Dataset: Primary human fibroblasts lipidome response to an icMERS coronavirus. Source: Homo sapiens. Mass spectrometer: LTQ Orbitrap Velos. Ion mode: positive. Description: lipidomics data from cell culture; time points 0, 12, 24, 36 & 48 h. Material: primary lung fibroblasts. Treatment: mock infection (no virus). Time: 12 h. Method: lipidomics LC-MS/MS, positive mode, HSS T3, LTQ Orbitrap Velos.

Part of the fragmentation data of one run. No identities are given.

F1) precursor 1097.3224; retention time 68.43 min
peaks = [(490.8182, 30), (492.3558, 28), (548.5696, 34), (604.6176, 35), (983.0395, 32), (1038.1257, 35), (1061.3455, 34), (1062.2662, 25), (1079.2499, 100), (1080.1986, 86)]

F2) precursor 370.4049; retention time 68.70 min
peaks = [(135.1479, 70), (136.1171, 60), (147.1855, 100), (203.1897, 62), (204.2461, 100), (234.2486, 95), (243.2903, 72), (258.3142, 90), (259.2967, 64), (260.2597, 74)]

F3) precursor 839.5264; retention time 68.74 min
peaks = [(146.9822, 15), (184.0737, 41), (654.6142, 13), (655.6205, 74), (656.6257, 74), (778.6002, 6), (779.6142, 80), (780.6172, 100)]

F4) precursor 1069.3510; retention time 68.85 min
peaks = [(149.0451, 66), (207.0330, 14), (221.0848, 100), (222.0850, 21), (223.0814, 14), (225.0434, 87), (226.0436, 20), (239.0953, 39), (281.0518, 38), (299.0621, 37)]

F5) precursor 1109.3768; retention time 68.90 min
peaks = [(504.3997, 76), (505.4736, 25), (532.6385, 17), (837.7602, 72), (922.8085, 20), (1021.0244, 19), (1048.8943, 41), (1050.2964, 19), (1091.1211, 100), (1092.0507, 85)]

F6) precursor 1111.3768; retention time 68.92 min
peaks = [(838.9018, 52), (986.0836, 19), (1023.2806, 26), (1052.0819, 31), (1053.1366, 34), (1075.3910, 53), (1076.1105, 21), (1077.0763, 27), (1093.1847, 100), (1094.1366, 84)]

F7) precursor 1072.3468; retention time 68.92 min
peaks = [(149.0453, 79), (221.0850, 91), (222.0855, 33), (223.0811, 33), (225.0437, 100), (226.0428, 30), (227.0397, 32), (239.0954, 35), (281.0516, 29), (299.0629, 25)]

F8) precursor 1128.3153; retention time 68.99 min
peaks = [(149.0452, 87), (221.0849, 100), (225.0435, 84), (281.0518, 72), (285.0103, 48), (299.0623, 81), (341.0183, 68), (355.0709, 87), (356.0715, 39), (359.0294, 67)]

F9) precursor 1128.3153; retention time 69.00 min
peaks = [(149.0452, 68), (221.0848, 87), (225.0435, 63), (239.0954, 35), (281.0515, 73), (285.0102, 44), (299.0623, 72), (341.0183, 68), (355.0707, 100), (359.0291, 75)]

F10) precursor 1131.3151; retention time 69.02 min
peaks = [(149.0454, 100), (221.0852, 91), (225.0437, 80), (239.0957, 28), (281.0519, 70), (282.0524, 34), (285.0106, 56), (299.0634, 50), (341.0187, 45), (359.0299, 48)]

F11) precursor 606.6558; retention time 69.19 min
peaks = [(284.2907, 58), (338.2568, 14), (340.4025, 58), (356.4130, 40), (495.3490, 10), (546.7144, 14), (551.3709, 48), (570.6937, 10), (588.7615, 100), (589.8162, 53)]

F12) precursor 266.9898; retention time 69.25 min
peaks = [(97.1241, 9), (123.0739, 18), (169.1724, 19), (203.2375, 7), (207.1644, 18), (208.1819, 7), (209.1790, 17), (231.2874, 20), (249.2727, 100), (250.2278, 13)]

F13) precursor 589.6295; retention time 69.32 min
peaks = [(151.1222, 19), (193.1745, 10), (337.3810, 8), (421.5138, 11), (477.5241, 10), (505.6667, 17), (519.7645, 11), (533.6169, 9), (571.6902, 100), (572.6060, 10)]

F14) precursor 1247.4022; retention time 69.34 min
peaks = [(463.5090, 58), (597.3934, 47), (639.7658, 76), (697.0575, 91), (1052.1191, 57), (1053.5363, 37), (1161.3505, 36), (1188.3983, 42), (1190.1747, 37), (1230.3094, 100)]

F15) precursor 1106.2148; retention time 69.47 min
peaks = [(296.3319, 5), (552.6097, 58), (553.6125, 100), (554.6155, 47), (555.6171, 4)]

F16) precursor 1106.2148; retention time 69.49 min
peaks = [(553.0382, 91), (553.7147, 100), (554.5088, 30)]

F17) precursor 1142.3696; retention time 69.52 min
peaks = [(149.0451, 55), (167.0556, 10), (207.0327, 16), (221.0848, 100), (225.0434, 89), (239.0953, 41), (281.0514, 41), (295.1038, 14), (299.0623, 43), (355.0708, 13)]

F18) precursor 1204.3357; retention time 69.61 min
peaks = [(281.0657, 63), (327.0097, 27), (341.1063, 54), (355.1388, 83), (357.0925, 27), (429.1489, 100), (430.1708, 68), (431.1350, 53), (503.2024, 51), (504.2521, 30)]

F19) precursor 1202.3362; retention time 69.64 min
peaks = [(266.9749, 11), (280.9590, 37), (325.0424, 14), (326.9050, 9), (340.9620, 28), (355.0680, 43), (359.0104, 11), (429.1677, 100), (503.0828, 36), (650.6871, 36)]

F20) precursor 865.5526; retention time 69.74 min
peaks = [(340.0467, 16), (473.5524, 77), (490.9020, 10), (491.5643, 100), (552.6899, 6), (805.7165, 40), (806.7119, 22), (807.6813, 11), (847.7938, 7), (848.6604, 9)]

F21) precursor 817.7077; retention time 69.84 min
peaks = [(184.0688, 100), (185.0321, 22), (186.0105, 8), (799.8636, 26)]

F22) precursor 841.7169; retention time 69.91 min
peaks = [(184.0125, 100), (781.7855, 7), (782.8283, 13), (783.8287, 20), (823.8764, 38)]

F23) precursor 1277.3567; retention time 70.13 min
peaks = [(281.0994, 42), (341.1152, 39), (355.1030, 100), (356.1581, 46), (357.2068, 33), (429.1351, 83), (430.1877, 33), (431.1572, 33), (503.1359, 45), (504.2516, 28)]

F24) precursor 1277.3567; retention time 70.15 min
peaks = [(281.0594, 39), (325.1210, 13), (341.1057, 30), (355.1201, 100), (356.1887, 39), (359.0315, 14), (429.1493, 79), (430.1094, 38), (503.2730, 51), (504.3018, 14)]

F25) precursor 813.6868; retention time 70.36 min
peaks = [(183.9967, 100), (557.6077, 7), (559.5886, 6), (571.6097, 5), (753.7465, 10), (754.7219, 5), (755.8754, 4), (795.0873, 7), (795.8527, 33)]

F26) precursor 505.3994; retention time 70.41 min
peaks = [(351.3337, 6), (359.2956, 5), (417.2623, 8), (446.6958, 5), (447.3955, 9), (449.4906, 5), (487.5646, 100), (488.4024, 13), (496.7808, 16), (497.4519, 8)]

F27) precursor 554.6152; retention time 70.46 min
peaks = [(296.5041, 29), (297.4802, 36), (535.8237, 100)]

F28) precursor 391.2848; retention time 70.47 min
peaks = [(71.0408, 13), (113.0552, 27), (148.9612, 100), (166.9669, 24), (261.0283, 13), (279.1401, 97)]

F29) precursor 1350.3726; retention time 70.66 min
peaks = [(281.0796, 35), (325.1006, 16), (341.0968, 64), (355.1732, 90), (429.2234, 100), (503.2675, 50), (1288.6002, 18), (1290.4916, 37), (1332.5042, 45), (1333.2822, 17)]

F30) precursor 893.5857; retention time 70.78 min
peaks = [(340.0399, 17), (501.5947, 93), (519.6790, 100), (524.7499, 19), (636.7316, 17), (808.7830, 32), (833.8776, 17), (835.7722, 19), (875.1469, 16), (876.0386, 31)]

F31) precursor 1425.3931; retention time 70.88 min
peaks = [(149.0450, 90), (221.0849, 68), (225.0433, 100), (239.0953, 34), (267.0000, 36), (281.0513, 76), (285.0104, 57), (299.0623, 68), (341.0183, 39), (359.0289, 42)]

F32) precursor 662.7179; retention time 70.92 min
peaks = [(284.2997, 33), (312.3512, 4), (340.4129, 100), (607.4731, 11), (644.7285, 8), (645.8167, 15)]

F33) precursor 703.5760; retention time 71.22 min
peaks = [(184.0216, 100), (605.7587, 7), (619.9039, 6), (644.8839, 6), (645.8130, 10), (647.8181, 7), (661.8444, 6), (684.8263, 11), (685.7641, 68), (686.7418, 14)]

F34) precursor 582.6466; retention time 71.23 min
peaks = [(269.0243, 4), (353.7004, 13), (563.5160, 9), (564.2515, 100)]

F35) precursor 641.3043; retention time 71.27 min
peaks = [(267.2873, 7), (273.1245, 100), (524.6679, 18), (622.9362, 8), (623.6566, 20), (624.4588, 12)]

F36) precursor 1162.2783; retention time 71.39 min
peaks = [(580.6405, 43), (581.6437, 100), (582.6464, 68), (583.6492, 12)]

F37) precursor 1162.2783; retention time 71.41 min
peaks = [(580.9532, 61), (581.8007, 100), (582.6872, 51)]

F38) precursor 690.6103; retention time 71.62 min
peaks = [(284.2982, 7), (312.2984, 93), (340.3835, 100), (354.4137, 5), (369.4102, 17), (370.3927, 41), (371.4578, 21), (671.7804, 4), (672.7557, 25), (673.7234, 28)]

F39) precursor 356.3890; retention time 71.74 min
peaks = [(338.3885, 100)]

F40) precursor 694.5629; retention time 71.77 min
peaks = [(100.8836, 3), (118.0502, 5), (145.0968, 3), (282.3162, 7), (300.3287, 3), (325.2143, 56), (326.2183, 23), (356.3883, 5), (676.6980, 4), (694.5627, 100)]

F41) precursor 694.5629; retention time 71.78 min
peaks = [(311.3637, 5), (325.2889, 53), (326.2562, 11), (371.4195, 5), (606.8247, 9), (634.4814, 5), (636.7333, 5), (675.9821, 12), (676.9343, 44), (677.8530, 100)]

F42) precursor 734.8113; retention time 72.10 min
peaks = [(184.0455, 21), (536.8188, 7), (716.3746, 6), (717.7366, 100)]

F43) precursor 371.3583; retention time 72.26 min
peaks = [(230.2356, 39), (234.1898, 41), (243.1845, 45), (244.2604, 100), (245.1936, 50), (258.1983, 56), (259.2130, 46), (260.2348, 66), (274.2639, 43), (288.2744, 56)]

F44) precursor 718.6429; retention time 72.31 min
peaks = [(184.0737, 21), (340.3579, 100)]

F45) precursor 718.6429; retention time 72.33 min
peaks = [(184.1501, 5), (369.4335, 46), (370.4352, 100), (371.4297, 61), (577.6393, 16), (700.8386, 9), (701.8160, 30)]

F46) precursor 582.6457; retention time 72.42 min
peaks = [(563.8180, 100), (564.8148, 40)]

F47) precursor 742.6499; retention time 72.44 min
peaks = [(132.1388, 17), (176.9483, 14), (184.0736, 72), (240.2050, 14), (249.8209, 17), (395.2872, 13), (556.5372, 14), (609.6925, 19), (610.6785, 49), (611.6803, 100)]

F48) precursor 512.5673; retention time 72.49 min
peaks = [(356.3892, 19), (357.3922, 93), (358.3953, 100)]

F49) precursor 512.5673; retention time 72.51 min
peaks = [(327.3228, 6), (359.3992, 16), (453.4572, 5), (454.3753, 5), (494.5008, 36), (495.5349, 100)]

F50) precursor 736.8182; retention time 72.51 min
peaks = [(184.0735, 100), (185.0770, 25), (186.0768, 12), (300.3270, 11), (356.3878, 9), (514.4924, 5), (515.0229, 5), (580.6463, 7), (605.6359, 5), (631.4179, 5)]

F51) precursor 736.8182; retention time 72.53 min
peaks = [(184.0602, 8), (538.7579, 13), (676.6278, 6), (701.7975, 9), (718.0024, 5), (718.9637, 39), (719.8643, 100)]

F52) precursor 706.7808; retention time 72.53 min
peaks = [(184.0736, 100), (356.3900, 10), (706.7911, 14)]

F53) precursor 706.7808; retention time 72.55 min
peaks = [(184.0687, 41), (338.4129, 6), (426.5132, 8), (552.7466, 6), (580.4629, 6), (646.7670, 13), (660.5402, 7), (688.7963, 52), (689.8177, 100)]

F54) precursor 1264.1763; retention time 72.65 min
peaks = [(652.7554, 25), (653.7513, 35), (681.7383, 28), (1009.8511, 42), (1204.4176, 36), (1218.7096, 22), (1220.1798, 26), (1234.1149, 25), (1246.2317, 100), (1246.9998, 26)]

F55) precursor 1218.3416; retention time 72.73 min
peaks = [(296.3321, 15), (297.3355, 11), (352.3951, 14), (353.3984, 13), (591.6654, 10), (592.6689, 6), (608.6725, 49), (609.6749, 100), (610.6780, 62), (611.6815, 11)]

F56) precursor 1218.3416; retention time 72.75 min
peaks = [(609.1783, 77), (609.9260, 100), (610.7535, 56)]

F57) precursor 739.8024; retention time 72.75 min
peaks = [(132.1387, 14), (608.6718, 100), (609.6748, 29)]

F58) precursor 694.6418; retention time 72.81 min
peaks = [(282.3466, 7), (327.3443, 8), (369.3503, 52), (370.3600, 100), (371.3597, 77), (676.0946, 8), (676.8987, 13), (677.8129, 38)]

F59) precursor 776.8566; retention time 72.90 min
peaks = [(370.4397, 5), (392.4626, 7), (758.0367, 4), (759.0686, 31), (759.9587, 100)]

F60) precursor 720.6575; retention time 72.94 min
peaks = [(184.0737, 100)]
